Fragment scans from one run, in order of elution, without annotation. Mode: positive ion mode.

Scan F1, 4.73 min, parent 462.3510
52.918,305;171.066,331;188.059,396;194.071,331;219.174,1000;220.194,305;256.088,422;268.191,299;290.753,351;322.237,474;
352.978,318;362.266,610;363.270,305;462.351,688

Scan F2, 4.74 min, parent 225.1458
112.083,281;119.088,258;121.062,267;127.036,281;135.042,362;139.044,281;149.094,525;153.057,267;167.071,276;169.096,244;
171.101,380;177.090,602;195.100,842;210.125,1000

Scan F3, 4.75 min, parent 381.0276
95.083,86;96.115,87;99.002,92;100.919,96;125.015,1000;126.017,122;126.038,91;127.011,133;135.081,79;143.066,108;
212.884,103;313.256,72;363.124,84;369.153,89

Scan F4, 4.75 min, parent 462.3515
210.109,185;219.169,646;220.174,250;266.166,323;267.172,194;284.934,190;291.058,181;322.254,241;335.081,185;346.149,237;
362.267,1000;366.191,185;366.968,185;462.355,457

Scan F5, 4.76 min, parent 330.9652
102.090,257;125.013,950;126.021,240;127.011,1000;151.012,458;156.124,257;199.037,302;221.069,285;225.029,302;227.045,296;
258.981,262;260.018,246;284.095,525;286.098,251

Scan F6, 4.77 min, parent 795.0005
125.015,1000;127.011,321;158.974,46;183.002,310;184.005,59;184.999,95;296.976,53;298.980,43;328.969,119;329.970,42;
330.967,172;397.006,133;399.005,85;401.006,59

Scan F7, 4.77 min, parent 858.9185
125.015,168;298.947,227;316.952,210;318.950,149;320.943,151;458.929,178;460.927,1000;461.927,240;462.923,264;463.926,145;
476.941,171;478.937,219;480.933,261;856.943,202

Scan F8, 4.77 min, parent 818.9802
275.063,326;378.144,216;413.947,216;418.989,1000;420.004,311;420.655,211;420.990,921;421.231,247;421.979,253;422.978,253;
458.838,226;568.954,242;607.839,258;786.703,226

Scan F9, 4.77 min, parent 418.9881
99.042,400;107.083,362;140.912,354;158.973,554;160.972,1000;161.975,323;170.993,300;227.007,362;231.140,377;242.116,408;
249.046,308;253.080,308;294.348,415;328.992,315

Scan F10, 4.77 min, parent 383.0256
125.016,600;127.012,867;152.996,1000;160.103,650;168.863,800;184.117,567;200.117,650;247.876,617;280.213,550;289.912,600;
297.900,517;321.097,683;326.153,483;341.230,717

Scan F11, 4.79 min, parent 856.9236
125.015,330;127.008,217;189.043,239;298.947,224;361.020,203;458.929,945;459.940,347;460.925,1000;462.925,546;476.942,504;
478.936,936;479.946,254;480.941,212;856.935,568

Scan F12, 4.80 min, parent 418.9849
49.899,241;158.889,210;158.975,220;160.972,1000;162.977,241;172.093,215;190.953,210;241.852,308;243.126,251;291.843,231;
301.182,236;316.166,205;370.228,261;418.987,215

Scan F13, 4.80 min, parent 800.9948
125.015,947;126.017,261;127.011,1000;128.013,275;183.002,692;184.999,391;203.067,364;298.980,229;328.972,298;331.965,292;
332.967,543;400.012,245;400.989,261;401.997,238

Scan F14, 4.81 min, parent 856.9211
125.017,197;189.045,315;282.975,193;286.943,182;316.958,277;318.952,470;458.930,888;460.924,1000;461.917,217;462.923,588;
464.921,203;476.943,309;478.940,462;856.927,232

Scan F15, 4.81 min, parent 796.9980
125.015,1000;127.012,415;170.988,190;183.002,245;184.995,289;250.049,213;329.979,292;330.977,403;354.127,194;397.009,281;
398.015,273;399.002,304;400.007,233;727.436,253

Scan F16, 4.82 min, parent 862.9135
125.018,573;148.985,387;162.030,360;210.114,373;301.939,500;325.058,500;363.020,527;460.924,880;462.922,1000;464.926,613;
467.120,347;478.948,553;480.931,420;860.911,920

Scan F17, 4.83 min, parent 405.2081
82.000,53;127.937,49;164.839,41;183.059,429;184.060,57;197.910,41;201.048,109;201.980,46;202.053,58;203.028,64;
203.065,1000;204.069,224;205.075,42;216.875,41

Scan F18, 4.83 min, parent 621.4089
203.076,693;241.061,635;289.089,693;341.234,654;349.296,711;380.978,731;384.873,673;404.105,943;432.143,1000;543.819,711;
552.861,673;590.785,596;597.905,616;610.453,693

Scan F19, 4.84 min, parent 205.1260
105.066,459;107.056,422;114.967,395;117.073,642;133.046,358;136.908,376;151.040,449;170.052,376;177.827,358;183.056,1000;
184.065,404;185.077,422;201.048,385;202.061,349

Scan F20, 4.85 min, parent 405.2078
117.067,49;183.059,621;184.063,96;201.050,214;202.055,42;203.065,1000;203.116,43;204.069,200

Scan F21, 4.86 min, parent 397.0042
109.028,117;125.015,1000;126.020,167;127.012,239;147.026,119;148.033,136;151.003,148;182.983,107;185.000,181;197.138,115;
228.027,122;264.122,107;301.372,136;346.856,122

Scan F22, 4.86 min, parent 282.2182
96.079,150;131.084,160;135.853,206;148.939,160;181.089,170;182.089,157;196.110,232;197.120,337;209.840,167;210.127,323;
221.155,177;223.033,160;230.998,154;282.220,1000

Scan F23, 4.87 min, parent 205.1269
69.960,360;85.890,396;97.987,496;115.056,784;122.045,342;133.048,360;145.046,378;183.060,838;184.062,667;186.039,333;
187.116,369;192.096,406;201.047,1000;202.056,396

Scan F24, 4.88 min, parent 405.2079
183.060,424;184.061,62;201.051,71;203.066,1000;204.068,161

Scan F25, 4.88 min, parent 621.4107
107.044,12;203.061,12;204.070,12;213.116,16;235.097,16;348.218,14;361.862,15;411.311,18;472.998,16;505.350,13;
588.224,14;611.279,13;616.937,20;621.418,1000

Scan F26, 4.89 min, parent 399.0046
78.949,131;123.891,134;125.015,1000;126.015,201;127.014,129;128.010,147;168.140,147;181.780,115;202.110,113;215.015,137;
230.141,166;266.183,126;273.096,118;324.068,129

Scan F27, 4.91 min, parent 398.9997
99.003,495;104.998,473;107.966,570;125.015,1000;127.008,785;149.017,505;174.085,462;212.109,462;217.051,538;221.120,462;
230.136,473;232.895,591;261.148,591;296.130,677

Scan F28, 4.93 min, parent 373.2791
73.050,155;110.059,131;127.075,157;131.084,141;140.035,136;142.177,144;163.104,149;248.984,141;281.288,144;299.210,205;
305.257,152;317.220,1000;318.226,285;331.264,133

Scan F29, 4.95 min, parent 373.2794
48.901,127;108.043,143;155.083,134;163.921,141;186.140,127;190.135,127;213.114,131;246.189,152;272.195,138;278.338,134;
282.186,182;305.257,373;317.219,1000;373.281,659

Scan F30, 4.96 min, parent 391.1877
149.031,567;165.070,1000;166.076,683;167.081,452;172.104,365;182.078,423;201.040,711;203.028,461;251.014,423;289.790,423;
290.234,365;304.925,375;357.284,433;372.334,394

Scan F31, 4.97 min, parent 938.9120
158.967,51;176.027,52;180.988,73;214.966,51;315.105,60;324.966,76;326.955,81;498.925,310;499.918,169;500.923,1000;
501.923,157;502.920,568;503.919,145;504.925,116

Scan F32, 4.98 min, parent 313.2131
93.070,481;97.069,528;99.042,407;109.061,769;110.061,389;123.119,417;131.075,398;167.040,454;176.157,444;182.990,435;
186.088,407;223.147,491;260.057,1000;267.891,435

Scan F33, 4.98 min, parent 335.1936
111.116,495;133.085,1000;134.017,594;140.894,446;147.024,564;149.038,733;151.045,525;166.063,871;186.912,436;210.042,436;
216.178,465;268.908,555;318.894,525;320.239,1000

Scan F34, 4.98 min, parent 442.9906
72.931,61;97.055,65;143.178,58;145.011,101;162.974,70;180.987,577;181.991,215;182.983,1000;183.987,238;184.979,159;
232.999,51;257.007,63;298.085,48;344.954,53

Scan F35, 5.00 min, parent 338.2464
116.061,269;132.084,119;133.089,353;134.017,165;149.042,539;150.046,188;166.065,520;179.076,146;192.086,180;208.113,388;
248.139,203;320.240,1000;321.252,186;322.242,152

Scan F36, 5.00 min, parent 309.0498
129.068,223;144.041,108;154.064,1000;155.071,162;156.078,101;182.058,266;183.068,612;200.065,107;213.062,216;214.073,144;
215.057,165;216.057,159;230.064,113;292.049,368

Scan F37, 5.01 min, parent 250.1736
54.018,370;59.913,420;106.065,344;120.084,479;128.059,336;141.925,361;149.114,504;160.090,353;176.138,328;184.074,412;
198.104,328;204.178,370;230.971,353;248.234,1000

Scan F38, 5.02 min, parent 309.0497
128.056,165;129.067,89;154.064,1000;155.068,212;156.079,133;170.061,93;182.058,181;183.066,635;184.070,115;213.065,137;
215.057,195;216.062,104;230.067,98;292.052,203

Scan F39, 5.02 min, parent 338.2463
102.024,141;134.017,221;135.019,134;149.042,1000;166.067,182;166.095,134;169.057,141;178.062,151;193.104,126;208.113,289;
262.166,134;278.191,342;320.238,708;321.236,286

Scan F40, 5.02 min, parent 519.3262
95.056,42;116.075,60;121.076,400;122.082,44;178.032,48;211.863,58;231.148,1000;232.150,178;299.186,48;409.254,61;
431.184,53;519.332,93

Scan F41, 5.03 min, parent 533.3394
121.072,266;139.087,260;150.095,278;155.102,479;231.148,1000;239.038,284;240.934,296;261.135,302;284.172,260;318.083,302;
341.222,485;400.842,320;418.177,349;421.198,473

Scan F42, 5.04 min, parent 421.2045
111.126,216;121.073,192;146.982,173;147.947,173;150.100,200;188.997,161;202.107,208;219.150,204;221.001,165;222.121,196;
239.235,196;288.179,180;290.064,169;421.203,1000

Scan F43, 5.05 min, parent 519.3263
55.047,73;94.063,76;117.126,68;121.076,485;231.148,1000;232.151,154;280.197,65;315.236,80;319.170,68;383.066,63;
410.253,67;421.203,63;457.002,62;519.321,100

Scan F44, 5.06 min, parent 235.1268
95.960,137;103.924,243;116.928,125;119.008,140;136.959,201;151.052,127;152.016,137;154.065,1000;155.070,162;161.021,145;
170.026,147;228.059,127;229.059,159;230.079,233

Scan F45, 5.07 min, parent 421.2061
143.094,46;145.102,42;166.050,43;188.116,45;205.132,45;206.119,60;209.128,184;223.134,43;248.066,46;265.085,85;
277.055,49;283.085,60;300.112,44;421.207,1000

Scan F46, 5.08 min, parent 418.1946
110.099,443;117.070,426;160.110,763;192.082,299;193.090,323;204.064,347;209.125,429;247.074,416;265.082,749;277.048,488;
283.095,581;295.057,402;297.195,1000;301.106,632

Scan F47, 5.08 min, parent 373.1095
117.064,1000;151.160,532;155.063,521;160.108,564;166.127,436;169.098,596;192.085,585;196.061,479;203.033,766;230.071,468;
230.943,521;283.104,564;299.134,458;313.080,575

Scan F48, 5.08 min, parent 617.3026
209.126,505;265.084,147;297.198,309;301.105,110;323.151,124;325.194,124;353.190,152;383.165,133;395.177,307;395.680,167;
418.200,1000;418.699,425;419.205,287;421.208,166

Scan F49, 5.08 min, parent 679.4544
117.072,44;202.792,44;250.011,46;278.128,54;285.149,40;319.056,42;420.688,42;421.210,64;483.183,121;627.122,40;
630.426,42;644.149,39;667.231,47;679.457,1000

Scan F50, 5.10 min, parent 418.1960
117.069,713;138.089,410;160.110,719;209.126,824;210.131,349;247.076,312;265.084,1000;277.051,401;281.203,284;283.095,753;
295.061,364;297.197,312;299.051,238;301.105,271

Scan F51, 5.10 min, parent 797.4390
117.070,347;138.091,78;160.111,127;209.128,1000;210.131,207;297.196,424;298.197,234;325.190,90;353.184,658;354.185,97;
398.242,85;399.226,461;400.228,138;405.182,78

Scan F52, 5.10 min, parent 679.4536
278.214,40;283.146,29;409.138,30;410.939,28;422.211,34;447.285,30;473.154,27;475.369,27;556.691,28;563.257,28;
587.249,33;607.182,33;623.867,27;679.457,1000

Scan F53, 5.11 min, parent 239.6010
65.902,547;91.053,516;110.097,926;124.006,526;133.055,621;137.000,1000;144.015,589;150.121,968;166.045,537;170.093,631;
172.113,526;185.025,653;186.066,516;215.024,547

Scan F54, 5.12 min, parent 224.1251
90.893,288;95.013,267;101.947,476;108.043,424;110.059,335;119.968,293;134.028,288;135.029,796;136.038,1000;138.042,335;
149.024,298;167.063,508;168.063,864;206.105,283

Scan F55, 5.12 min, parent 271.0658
110.024,1000;110.101,86;124.077,98;142.044,135;143.063,91;144.950,94;154.088,83;157.098,98;162.051,117;170.011,86;
185.117,93;186.088,107;188.032,122;271.069,88

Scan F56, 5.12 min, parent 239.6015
110.022,674;115.983,698;133.044,1000;133.992,616;142.048,977;148.041,721;151.052,512;155.046,616;164.056,546;169.894,500;
170.094,826;171.105,977;184.049,674;238.091,640

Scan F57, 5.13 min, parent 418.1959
65.092,830;110.069,1000;117.074,981;136.924,773;150.022,792;188.114,962;195.087,1000;204.116,717;209.126,887;244.139,812;
251.060,736;297.182,717;315.133,906;362.013,755

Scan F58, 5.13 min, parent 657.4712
142.042,423;197.043,382;251.057,1000;261.193,447;266.908,423;270.991,431;295.736,415;303.924,398;341.230,447;412.862,431;
421.214,593;422.218,602;451.970,398;512.611,431

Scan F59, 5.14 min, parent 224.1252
104.095,130;107.038,225;108.043,377;109.047,225;115.960,154;118.024,138;122.064,210;135.031,459;136.038,1000;142.044,138;
150.054,353;154.074,130;168.064,401;169.072,196

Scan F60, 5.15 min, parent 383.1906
96.093,397;109.884,389;119.045,389;136.109,397;175.014,421;201.873,468;202.121,428;208.136,421;214.919,492;223.116,397;
228.109,413;239.118,651;313.185,1000;313.242,476

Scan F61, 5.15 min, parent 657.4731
117.096,377;120.044,531;143.035,521;250.960,459;251.064,1000;261.183,449;314.095,388;370.665,479;413.024,521;435.821,541;
523.789,398;558.092,541;591.492,684;636.218,439

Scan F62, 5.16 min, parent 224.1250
98.961,364;109.055,576;115.034,348;119.952,386;122.055,386;135.029,417;136.036,439;142.050,364;145.106,356;150.053,689;
163.109,311;168.067,1000;169.065,386;206.071,318

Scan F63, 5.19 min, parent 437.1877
54.033,404;145.106,397;180.987,323;182.971,316;204.102,323;234.079,500;254.037,331;295.206,331;303.118,809;304.126,368;
317.137,338;332.881,390;422.966,368;437.191,1000

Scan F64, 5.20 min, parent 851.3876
107.966,103;282.323,85;398.733,122;421.910,90;437.192,1000;438.191,325;438.255,98;438.297,90;439.177,94;466.110,83;
489.256,92;550.823,98;580.814,92;717.731,92

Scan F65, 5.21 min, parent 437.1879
95.083,123;140.929,123;161.097,152;167.063,109;177.088,141;180.992,123;217.078,107;233.102,109;234.106,107;241.899,136;
254.990,112;303.114,467;303.938,173;437.190,1000

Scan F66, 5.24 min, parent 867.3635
253.314,42;295.982,42;401.273,46;442.767,45;452.012,42;453.166,1000;454.169,264;455.173,146

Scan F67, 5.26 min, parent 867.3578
107.970,103;112.978,86;258.872,77;275.126,84;440.997,82;453.166,1000;453.961,82;454.162,312;455.163,180;456.173,95;
486.820,79;541.830,119;554.782,89;592.378,89

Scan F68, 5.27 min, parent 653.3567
192.096,195;192.946,222;305.147,195;327.099,260;341.236,270;401.951,276;430.758,211;437.191,1000;438.195,389;455.892,276;
463.450,195;524.805,281;567.048,189;651.424,243

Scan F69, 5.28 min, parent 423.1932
63.953,196;132.959,169;158.022,208;168.024,180;172.935,192;216.131,177;237.143,192;301.093,212;313.207,173;331.872,173;
339.223,173;343.145,329;378.117,204;423.198,1000

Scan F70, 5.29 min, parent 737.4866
154.096,661;176.934,661;220.927,1000;223.164,644;278.198,898;329.245,661;442.850,831;502.156,593;579.275,712;589.161,746;
617.560,797;695.935,644;721.356,644;733.062,881

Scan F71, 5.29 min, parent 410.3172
102.924,412;158.097,474;248.877,381;258.882,443;267.891,371;274.865,371;280.163,454;341.234,546;346.053,402;347.068,402;
347.175,546;373.375,371;408.317,361;410.323,1000

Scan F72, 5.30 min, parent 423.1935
122.085,155;138.173,149;175.006,130;215.029,177;220.930,133;231.149,139;232.164,234;290.017,142;307.244,152;331.208,127;
351.368,133;360.874,142;363.890,133;423.199,1000

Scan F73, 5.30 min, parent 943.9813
317.009,379;359.159,422;420.921,345;454.312,354;504.768,362;511.728,336;530.763,345;647.741,466;667.000,379;698.000,362;
771.122,388;812.860,345;846.964,1000;943.991,396

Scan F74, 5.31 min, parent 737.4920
123.112,65;226.096,56;270.995,56;390.053,50;427.089,49;453.168,54;493.208,60;513.720,71;537.617,64;557.791,60;
601.037,52;694.675,50;696.602,59;737.502,1000

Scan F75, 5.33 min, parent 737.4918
262.117,47;408.675,47;437.203,53;438.722,54;480.342,56;485.038,65;497.097,49;525.115,48;538.832,57;539.784,49;
567.303,49;664.160,59;701.759,47;737.501,1000

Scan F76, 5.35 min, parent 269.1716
87.086,474;94.084,482;97.102,474;107.084,781;109.099,807;121.023,474;132.948,605;133.099,447;137.095,465;149.132,1000;
151.147,719;157.040,474;163.073,491;167.141,772

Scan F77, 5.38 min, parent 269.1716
103.056,345;105.065,324;107.087,1000;109.099,834;111.047,379;111.075,779;120.094,331;138.869,365;145.092,359;149.130,448;
151.146,338;167.070,338;167.141,414;177.923,359

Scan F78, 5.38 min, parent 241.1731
57.065,506;130.026,493;132.038,493;155.068,520;156.074,584;157.090,714;162.956,740;167.081,559;170.091,545;172.106,1000;
184.110,571;189.084,584;190.084,493;196.108,857

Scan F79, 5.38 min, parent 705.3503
119.913,250;135.003,177;270.972,218;291.208,191;309.152,227;322.865,236;371.086,182;437.195,1000;438.197,391;439.193,173;
512.786,173;556.480,209;559.974,168;702.503,168

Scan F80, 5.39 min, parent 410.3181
95.083,336;123.081,386;173.855,319;204.073,361;229.186,370;233.047,311;277.133,403;300.213,319;314.063,319;314.766,336;
341.105,336;359.254,353;377.173,344;410.322,1000

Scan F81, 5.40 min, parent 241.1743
101.953,215;108.090,170;139.966,219;155.076,198;156.079,494;158.097,243;168.925,255;169.080,178;171.103,1000;172.080,182;
172.115,190;184.116,304;186.110,182;210.102,198

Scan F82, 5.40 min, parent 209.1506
49.966,521;110.071,430;117.070,405;121.106,463;136.129,397;138.068,397;152.067,372;169.985,430;174.076,347;179.108,760;
193.115,355;194.127,727;195.089,339;209.151,1000

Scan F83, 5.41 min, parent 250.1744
91.053,427;98.973,336;102.971,400;105.063,400;112.991,382;176.138,409;190.071,364;192.883,527;194.906,336;199.147,482;
202.073,364;204.087,382;216.946,1000;237.146,391

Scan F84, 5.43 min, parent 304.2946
91.054,190;91.087,282;113.882,226;158.977,236;162.099,205;172.927,205;200.878,277;212.239,1000;227.913,328;242.915,241;
251.010,267;274.133,205;274.832,292;302.289,287

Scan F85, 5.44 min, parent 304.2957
91.054,600;135.105,226;143.951,200;147.101,204;157.020,170;157.910,174;174.071,200;184.058,187;200.949,209;211.843,183;
212.236,1000;213.245,239;237.941,174;245.903,235

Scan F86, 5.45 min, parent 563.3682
156.948,873;203.133,727;259.062,673;288.771,818;321.169,837;341.668,727;344.895,1000;350.872,709;357.137,709;367.839,709;
374.854,746;380.327,818;425.200,818;471.195,691

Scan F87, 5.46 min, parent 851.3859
192.938,185;233.902,287;325.126,210;354.981,220;380.924,205;400.907,210;420.183,251;432.930,215;437.181,1000;438.194,400;
609.077,231;612.703,200;636.359,195;808.017,364

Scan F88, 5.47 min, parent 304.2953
80.946,296;91.053,536;107.071,251;121.108,268;133.106,246;133.985,257;165.070,257;169.982,285;191.022,318;212.236,1000;
213.221,296;214.242,274;242.168,302;278.311,285

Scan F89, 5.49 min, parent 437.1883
63.958,217;112.959,271;133.067,343;156.945,198;164.046,232;167.006,203;201.011,232;231.052,208;243.042,198;275.087,285;
302.185,203;303.118,382;419.187,208;437.189,1000

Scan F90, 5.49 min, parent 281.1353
103.055,410;104.072,427;105.068,385;113.097,333;114.946,359;124.083,530;133.065,1000;134.066,299;148.085,291;149.019,333;
157.962,393;233.196,325;241.920,376;265.103,359

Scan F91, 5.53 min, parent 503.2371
109.102,648;122.105,549;139.014,747;171.076,571;200.123,604;225.123,1000;235.857,539;239.111,527;249.178,637;291.095,670;
297.147,934;328.674,681;330.242,583;450.380,637

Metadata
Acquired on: maXis
Extract: methanol
Dose: 10 µM
Run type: standard
Title: NIH Pharmacologically Active Library
Accession: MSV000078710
